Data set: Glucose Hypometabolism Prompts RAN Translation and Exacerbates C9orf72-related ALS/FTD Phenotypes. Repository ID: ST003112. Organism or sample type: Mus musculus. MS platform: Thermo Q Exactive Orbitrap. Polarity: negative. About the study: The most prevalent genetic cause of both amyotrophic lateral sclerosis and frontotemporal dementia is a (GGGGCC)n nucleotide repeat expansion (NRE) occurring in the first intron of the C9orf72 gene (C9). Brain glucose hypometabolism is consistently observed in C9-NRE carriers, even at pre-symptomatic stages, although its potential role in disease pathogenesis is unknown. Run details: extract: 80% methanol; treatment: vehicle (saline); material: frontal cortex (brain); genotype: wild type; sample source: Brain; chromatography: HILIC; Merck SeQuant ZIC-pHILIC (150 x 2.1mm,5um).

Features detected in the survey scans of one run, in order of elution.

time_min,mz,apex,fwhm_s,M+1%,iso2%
13.22,115.000,8.2e4,8,-,-
13.22,114.999,7.8e4,13,-,-
13.22,171.102,6.2e4,314,-,-
13.22,127.003,6.0e4,6,-,-
13.22,210.008,5.2e4,11,-,-
13.22,470.919,4.5e4,20,-,-
13.22,349.054,4.1e4,13,-,-
13.22,198.918,2.8e4,20,-,-
13.22,115.010,2.6e4,11,-,-
13.22,306.979,2.5e4,17,-,-
13.24,235.991,2.0e5,19,-,-
13.24,166.975,9.9e4,11,-,-
13.24,391.946,6.6e4,16,-,-
13.24,231.014,3.3e4,9,-,-
13.24,109.029,3.2e4,267,-,-
13.24,157.014,2.8e4,29,-,-
13.24,395.931,2.7e4,13,-,-
13.24,237.992,2.6e4,17,-,-
13.24,89.046,2.6e4,57,-,-
13.24,163.051,2.0e4,13,-,-
13.26,392.942,2.7e5,20,16,-
13.26,313.969,2.6e5,22,-,-
13.26,182.996,1.1e5,13,-,-
13.26,119.030,4.1e4,25,-,-
13.26,212.980,3.1e4,10,-,-
13.26,238.984,2.8e4,24,-,-
13.26,236.902,2.7e4,19,-,-
13.26,209.009,2.6e4,30,-,-
13.26,276.895,2.5e4,47,-,-
13.26,336.887,2.5e4,18,-,-
13.26,128.074,2.0e4,73,-,-
13.29,105.019,1.8e5,341,-,-
13.29,117.008,1.7e5,11,-,-
13.29,384.956,3.5e4,14,-,-
13.29,128.030,3.0e4,19,-,-
13.29,197.006,2.6e4,8,-,-
13.29,332.976,2.4e4,13,-,-
13.29,380.868,2.0e4,50,-,-
13.31,505.988,1.8e5,18,14,-
13.31,127.003,5.9e4,17,-,-
13.31,742.068,5.1e4,14,-,-
13.33,297.070,6.7e4,10,-,-
13.33,125.900,4.6e4,14,-,-
13.33,237.987,4.3e4,21,-,-
13.33,395.047,3.4e4,10,-,-
13.33,298.931,2.8e4,52,-,-
13.33,149.944,2.6e4,57,-,-
13.33,358.886,2.5e4,35,-,-
13.33,280.909,2.4e4,52,-,-
13.35,373.065,1.8e5,10,12,-
13.35,189.004,8.6e4,14,-,-
13.35,195.030,3.3e4,34,-,-
13.35,184.061,2.9e4,267,-,-
13.35,272.924,2.0e4,21,-,-
13.37,254.913,2.4e5,26,-,-
13.37,165.019,2.0e5,23,11,-
13.37,314.880,9.2e4,22,-,-
13.37,318.094,3.8e4,12,-,-
13.37,174.017,3.5e4,52,-,-
13.37,415.021,3.2e4,10,-,-
13.37,250.144,3.2e4,81,-,-
13.37,300.039,2.6e4,12,-,-
13.37,115.051,2.2e4,110,-,-
13.39,402.994,8.1e4,13,-,-
13.39,146.009,2.7e4,12,-,-
13.41,535.118,4.8e4,8,-,-
13.41,271.105,2.4e4,103,-,-
13.41,128.031,2.4e4,8,-,-
13.41,259.035,2.3e4,9,-,-
13.41,476.932,2.3e4,9,-,-
13.43,170.997,1.1e5,102,-,-
13.43,225.985,6.3e4,10,-,-
13.43,378.981,4.9e4,10,-,-
13.43,318.989,4.5e4,12,-,-
13.43,398.955,3.9e4,9,-,-
13.43,476.958,2.5e4,9,-,-
13.46,356.999,2.7e5,12,7,-
13.46,519.051,1.1e5,8,18,-
13.46,341.025,8.9e4,12,-,-
13.46,416.965,6.9e4,10,-,-
13.46,432.987,4.4e4,9,-,-
13.46,362.996,2.7e4,12,-,-
13.46,492.954,2.1e4,9,-,-
13.46,185.056,2.0e4,113,-,-
13.48,414.977,1.2e5,12,15,-
13.48,467.044,3.7e4,10,-,-
13.48,510.964,2.3e4,9,-,-
13.48,188.056,2.0e4,55,-,-
13.50,160.025,1.0e5,35,-,-
13.50,125.900,4.3e4,7,-,-
13.50,147.946,4.3e4,212,-,-
13.50,390.953,3.8e4,26,-,-
13.50,119.025,3.1e4,36,-,-
13.52,261.072,2.2e5,12,12,-
13.52,243.062,7.2e4,13,-,-
13.52,481.049,6.6e4,14,-,-
13.52,442.962,2.3e4,13,-,-
13.54,175.036,3.5e4,10,-,-
13.54,119.031,2.9e4,32,-,-
13.54,189.124,2.1e4,14,-,-
13.56,388.965,2.6e5,20,-,-
13.56,199.969,2.8e4,13,-,-
13.56,731.103,2.4e4,18,-,-
13.59,310.988,1.3e5,21,-,-
13.59,633.126,1.1e5,14,29,13
13.59,466.942,7.5e4,20,20,-
13.59,709.121,5.5e4,13,-,-
13.59,306.067,4.0e4,14,-,-
13.59,272.000,2.9e4,13,-,-
13.61,387.969,5.9e4,20,-,-
13.61,200.986,2.3e4,31,-,-
13.63,304.078,1.2e5,13,-,-
13.63,389.967,3.6e4,18,-,-
13.63,309.992,3.1e4,17,-,-
13.63,128.030,3.0e4,33,-,-
13.63,655.108,2.8e4,13,-,-
13.63,176.020,2.6e4,13,-,-
13.63,371.538,2.1e4,12,-,-
13.65,338.066,7.1e4,13,-,-
13.65,137.036,6.4e4,8,-,-
13.65,278.920,3.6e4,60,-,-
13.70,229.046,1.6e5,12,9,-
13.70,190.035,1.1e5,13,-,-
13.70,262.963,8.1e4,15,-,-
13.70,270.934,2.9e4,39,-,-
13.70,338.887,2.7e4,59,-,-
13.72,152.986,3.3e5,16,4,5
13.72,653.155,4.3e4,13,-,-
13.72,340.940,2.9e4,24,-,-
13.72,390.868,2.1e4,41,-,-
13.74,330.901,1.4e5,42,-,-
13.74,312.891,1.2e5,42,-,-
13.74,200.943,4.3e4,73,-,-
13.74,356.898,4.0e4,36,-,-
13.74,254.921,3.1e4,37,-,-
13.74,176.943,2.2e4,46,-,-
13.74,235.913,2.1e4,38,-,-
13.74,280.013,2.1e4,12,-,-
13.76,253.924,4.7e4,35,26,-
13.78,234.913,2.1e5,41,-,-
13.78,348.912,7.3e4,42,15,-
13.78,317.099,7.0e4,15,-,-
13.78,175.946,3.3e4,44,-,-
13.78,282.028,3.2e4,16,-,-
13.78,408.878,2.3e4,42,-,-
13.81,122.025,1.5e5,21,-,-
13.81,198.954,3.5e4,187,-,-
13.83,154.975,3.0e5,12,-,-
13.83,232.952,5.6e4,13,-,-
13.83,125.900,3.9e4,23,-,-
13.83,331.901,2.2e4,35,-,-
13.83,204.938,2.0e4,30,-,-
13.85,259.013,2.1e5,19,-,-
13.85,139.007,4.5e4,50,-,-
13.85,310.929,3.7e4,12,-,-
13.85,135.945,3.7e4,28,-,-
13.85,313.890,2.1e4,38,-,-
13.87,124.007,2.7e5,13,-,-
13.87,152.002,1.4e5,12,-,-
13.87,288.959,4.5e4,15,-,-
13.87,258.920,4.4e4,153,-,-
13.87,206.030,3.8e4,16,-,-
13.87,254.991,3.4e4,12,-,-
13.90,366.936,5.0e4,11,-,-
13.90,154.062,2.4e4,74,-,-
13.92,218.012,8.7e4,12,-,-
13.92,118.998,6.5e4,13,-,-
13.92,254.034,3.8e4,12,-,-
13.92,188.020,2.4e4,19,-,-
13.92,174.954,2.1e4,63,-,-
13.94,240.018,3.9e4,13,-,-
13.94,120.012,2.1e4,21,-,-
13.96,426.022,4.6e4,30,-,-
13.98,588.074,1.1e5,16,20,-
13.98,500.082,8.4e4,12,-,-
13.98,125.900,4.3e4,12,-,-
13.98,652.046,2.9e4,16,-,-
13.98,119.030,2.7e4,37,-,-
13.98,260.910,2.6e4,69,-,-
13.98,119.000,2.1e4,98,-,-
14.01,489.076,8.1e4,15,-,-
14.01,459.065,6.8e4,13,22,-
14.01,131.082,4.8e4,20,-,-
14.01,325.519,4.6e4,16,-,-
14.01,149.009,2.7e4,13,-,-
14.05,400.066,4.3e4,15,-,-
14.05,157.006,2.5e4,114,-,-
14.07,181.014,9.0e4,41,-,-
14.07,423.042,3.7e4,14,-,-
14.07,511.105,3.5e4,15,-,-
14.07,128.040,3.2e4,83,-,-
14.09,443.097,4.7e4,17,-,-
14.09,495.110,3.4e4,14,-,-
14.09,475.087,2.9e4,18,-,-
14.09,347.047,2.5e4,13,-,-
14.09,309.009,2.4e4,33,-,-
14.09,403.008,2.3e4,14,-,-
14.09,312.007,2.2e4,35,-,-
14.09,195.906,2.1e4,102,-,-
14.11,325.065,2.2e5,13,12,-
14.11,443.016,2.1e5,18,-,-
14.11,313.004,9.6e4,31,-,-
14.11,390.981,4.1e4,41,-,-
14.11,75.773,3.6e4,15,-,-
14.11,445.024,2.9e4,14,-,-
14.11,479.037,2.5e4,15,-,-
14.11,165.040,2.3e4,73,-,-
14.11,172.061,2.1e4,98,-,-
14.11,119.031,2.0e4,6,-,-
14.11,120.994,2.0e4,15,-,-
14.13,773.197,8.3e4,19,-,-
14.13,125.900,4.2e4,11,-,-
14.15,461.027,2.3e5,18,17,-
14.15,209.030,5.7e4,74,-,-
14.15,332.030,3.6e4,17,-,-
14.15,665.068,3.3e4,14,-,-
14.15,539.004,2.5e4,19,-,-
14.15,563.103,2.3e4,15,-,-
14.18,657.094,8.9e4,10,20,-
14.18,386.095,8.7e4,19,37,-
14.18,472.963,2.7e4,14,-,-
14.18,381.061,2.4e4,19,-,-
14.18,138.031,2.2e4,41,-,-
14.20,374.986,1.2e5,13,-,-
14.20,450.981,4.4e4,12,-,-
14.20,774.200,2.8e4,18,-,-
14.20,214.996,2.3e4,18,-,-
14.22,175.998,2.3e5,13,11,-
14.22,294.029,5.3e4,14,-,-
14.22,198.004,4.0e4,15,-,-
14.22,329.028,4.0e4,10,-,-
14.22,430.981,2.8e4,15,-,-
14.22,412.550,2.7e4,23,-,-
14.22,318.094,2.4e4,26,-,-
14.24,128.030,3.0e4,27,-,-
14.26,122.025,1.6e5,21,-,-
14.26,119.030,3.6e4,21,-,-
14.28,159.114,1.2e5,18,11,-
14.28,593.158,4.2e4,9,-,-
14.31,252.924,2.1e5,13,-,-
14.31,234.913,9.3e4,16,-,-
14.31,330.901,6.8e4,13,-,-
14.31,387.045,4.1e4,12,-,-
14.31,253.924,2.1e4,12,-,-
14.33,271.057,2.7e5,11,12,-
14.33,229.046,1.9e5,9,8,-
14.33,312.891,5.8e4,12,-,-
14.33,119.069,2.2e4,110,-,-
14.37,125.900,4.0e4,11,-,-
14.37,254.991,3.1e4,14,-,-
14.39,471.065,1.3e5,11,19,-
14.39,366.926,1.0e5,12,17,-
14.39,306.005,9.2e4,11,-,-
14.39,262.953,8.2e4,12,-,-
14.39,351.056,6.6e4,11,-,-
14.39,535.084,5.9e4,18,-,-
14.39,457.050,5.4e4,8,-,-
14.39,444.903,2.4e4,8,-,-
14.42,210.972,3.2e5,13,-,-
14.42,288.949,2.8e5,13,-,-
14.42,78.959,1.4e5,17,-,-
14.42,132.995,7.7e4,12,-,-
14.42,287.953,7.4e4,12,-,-
14.42,209.976,7.3e4,14,-,-
14.42,463.998,7.1e4,16,-,-
14.42,270.938,4.8e4,12,-,-
14.42,289.949,3.3e4,12,-,-
14.42,365.930,2.8e4,9,-,-
14.44,387.035,3.2e5,11,10,-
14.44,244.952,1.7e5,12,-,-
14.44,322.929,8.4e4,9,-,-
14.44,345.024,5.1e4,9,-,-
14.44,444.021,3.7e4,17,-,-
14.44,226.942,3.1e4,12,-,-
14.44,139.040,2.7e4,46,-,-
14.44,519.994,2.6e4,18,-,-
14.46,604.069,3.0e5,13,20,5
14.46,334.957,2.8e4,8,-,-
14.46,535.585,2.1e4,16,-,-
14.48,170.991,2.3e4,14,-,-
14.50,176.926,1.3e5,9,-,-
14.50,254.911,9.8e4,16,-,-
14.50,158.009,6.2e4,20,-,-
14.50,125.900,4.5e4,8,-,-
14.50,96.963,3.7e4,9,-,-
14.50,204.999,2.3e4,60,-,-
14.50,332.880,2.2e4,8,-,-
14.50,238.901,2.2e4,11,-,-
14.50,118.942,2.1e4,11,-,-
14.52,275.017,1.4e5,17,-,-
14.52,196.931,1.1e5,8,-,-
14.52,288.987,1.1e5,12,-,-
14.52,195.927,1.1e5,8,-,-
14.52,253.914,9.5e4,15,19,-
14.52,98.964,7.7e4,13,-,-
14.52,272.914,7.5e4,12,-,-
14.52,254.903,6.8e4,12,-,-
14.52,176.933,6.8e4,12,-,-
14.52,272.929,4.6e4,15,-,-
14.52,216.918,4.3e4,13,-,-
14.52,176.917,3.8e4,8,-,-
14.52,128.030,2.9e4,11,-,-
14.52,96.935,2.8e4,11,-,-
14.52,304.982,2.8e4,12,-,-
14.52,374.899,2.7e4,12,-,-
14.52,539.983,2.4e4,9,-,-
14.52,356.888,2.1e4,11,-,-
14.52,167.504,2.0e4,8,-,-
14.55,216.909,2.1e5,9,-,-
14.55,336.016,1.6e5,13,8,-
14.55,187.025,1.1e5,12,-,-
14.55,97.959,6.5e4,13,-,-
14.55,178.963,5.4e4,13,-,-
14.55,175.937,5.4e4,13,-,-
14.55,286.971,4.5e4,11,-,-
14.55,272.992,4.0e4,12,-,-
14.55,217.948,2.1e4,11,-,-
14.57,272.921,2.2e5,16,-,-
14.57,330.892,1.8e5,16,16,14
14.57,218.944,7.7e4,12,-,-
14.57,426.879,7.1e4,16,22,-
14.57,272.008,5.5e4,12,-,-
14.57,452.876,3.2e4,13,-,-
14.57,408.869,2.6e4,12,-,-
14.59,271.924,2.1e5,17,-,-
14.59,404.043,8.0e4,17,-,-
14.61,122.025,1.7e5,34,-,-
14.61,344.029,5.3e4,8,-,-
14.61,96.964,3.0e4,13,-,-
14.64,354.061,4.6e4,17,-,-
14.66,194.906,1.2e5,100,-,-
14.66,272.883,6.3e4,98,-,-
14.66,125.900,3.9e4,12,-,-
14.66,119.030,3.1e4,26,-,-
14.68,246.062,6.3e4,9,-,-
14.68,189.040,4.1e4,32,-,-
14.68,203.056,2.7e4,92,-,-
14.70,293.045,2.3e5,11,12,-
14.70,202.943,4.5e4,17,-,-
14.70,138.964,3.4e4,9,-,-
14.70,231.949,2.1e4,13,-,-
14.72,89.027,2.9e4,24,-,-
14.72,323.145,2.1e4,17,-,-
14.75,174.947,2.8e5,20,-,-
14.75,276.931,5.2e4,169,-,-
14.75,229.954,3.9e4,17,-,-
14.75,158.910,2.5e4,17,-,-
14.75,119.031,2.2e4,12,-,-
14.77,328.044,1.1e5,9,-,-
14.77,139.970,5.4e4,12,-,-
14.77,253.924,2.5e4,13,-,-
14.79,312.891,5.9e4,16,20,-
14.79,390.913,4.2e4,12,-,-
14.79,128.040,4.2e4,94,-,-
14.79,176.936,2.4e4,19,-,-
14.81,252.924,2.3e5,16,-,-
14.81,234.913,1.0e5,15,-,-
14.81,330.901,8.0e4,15,-,-
14.81,336.898,6.4e4,22,-,-
14.81,208.934,5.0e4,16,-,-
14.81,525.018,3.8e4,14,-,-
14.81,348.912,3.3e4,13,-,-
14.81,328.058,2.1e4,123,-,-
14.81,363.034,2.1e4,12,-,-
14.84,404.131,5.7e4,9,-,-
14.84,200.986,3.5e4,17,-,-
14.84,219.051,2.5e4,13,-,-
14.86,358.054,9.3e4,10,-,-
14.86,230.996,4.6e4,11,-,-
14.86,232.924,3.3e4,20,-,-
14.88,319.063,1.4e5,10,11,-
14.88,227.101,8.9e4,21,-,-
14.88,241.086,3.9e4,13,-,-
14.88,125.900,3.6e4,11,-,-
14.88,235.953,3.1e4,14,-,-
14.88,138.031,2.4e4,10,-,-
14.90,115.040,1.9e5,107,-,-
14.90,340.923,3.6e4,117,-,-
14.90,150.019,2.9e4,268,-,-
14.90,313.185,2.3e4,12,-,-
14.92,254.981,6.5e4,16,-,-
14.92,265.057,2.9e4,16,-,-
14.92,143.046,2.3e4,111,-,-
14.94,173.000,3.5e4,10,-,-
14.97,166.054,5.2e4,305,-,-
14.97,131.090,4.5e4,268,-,-
14.97,284.267,2.7e4,181,-,-
14.97,119.000,2.3e4,37,-,-
14.99,85.029,3.0e5,13,5,-
14.99,191.012,2.9e5,24,-,-
14.99,190.949,1.6e5,8,-,-
14.99,125.900,4.2e4,9,-,-
14.99,167.035,3.7e4,89,-,-
14.99,191.383,2.3e4,27,-,-
14.99,89.002,2.1e4,58,-,-
15.01,110.025,1.7e5,12,-,-
15.01,135.045,7.3e4,334,-,-
15.01,213.001,6.7e4,18,-,-
15.01,191.034,6.1e4,40,-,-
15.01,87.020,3.7e4,266,-,-
